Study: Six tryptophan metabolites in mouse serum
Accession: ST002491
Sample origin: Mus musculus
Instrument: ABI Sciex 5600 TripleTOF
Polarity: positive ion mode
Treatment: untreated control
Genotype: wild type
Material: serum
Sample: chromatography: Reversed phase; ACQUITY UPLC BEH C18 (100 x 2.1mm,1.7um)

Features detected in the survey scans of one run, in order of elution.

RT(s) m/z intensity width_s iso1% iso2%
52 110.0084 5.2e3 7 - -
60 158.9638 1.7e4 7 - -
60 191.0769 2.4e3 12 - -
64 203.0531 4.1e5 14 9 2
64 383.1179 1.7e5 7 14 -
64 175.1193 1.2e4 10 - -
64 430.6973 5.7e3 7 - -
64 372.7391 5.3e3 7 - -
64 432.6959 5.2e3 7 - -
67 132.0763 2.1e4 7 - -
67 140.0680 1.3e4 7 - -
67 257.1477 9.7e3 7 - -
67 97.0277 3.6e3 10 - -
67 85.0286 2.5e3 7 - -
67 258.1093 2.2e3 10 - -
69 471.0603 5.2e3 7 - -
69 276.1184 4.2e3 7 - -
71 144.1019 2.6e4 7 - -
79 323.0059 2.2e3 19 - -
83 79.0208 9.5e4 7 - -
83 118.0860 7.0e4 7 - -
83 63.9974 1.3e4 7 - -
83 397.1324 2.8e3 12 - -
83 267.0596 2.5e3 10 - -
86 204.1235 2.1e5 7 11 1
86 307.0849 1.5e5 7 33 -
86 635.1443 3.1e4 7 27 -
86 150.0580 2.4e4 7 - -
86 215.0169 1.6e4 12 10 -
86 484.1190 1.3e4 14 28 -
86 556.1424 1.1e4 10 28 -
86 133.0312 1.0e4 7 - -
86 217.0684 8.0e3 10 - -
86 158.1176 6.8e3 7 - -
86 278.5739 6.6e3 10 32 -
86 280.1406 6.1e3 12 - -
86 290.1361 6.0e3 12 - -
86 130.0863 5.9e3 10 - -
86 308.5843 5.5e3 7 - -
86 286.1406 4.0e3 7 24 -
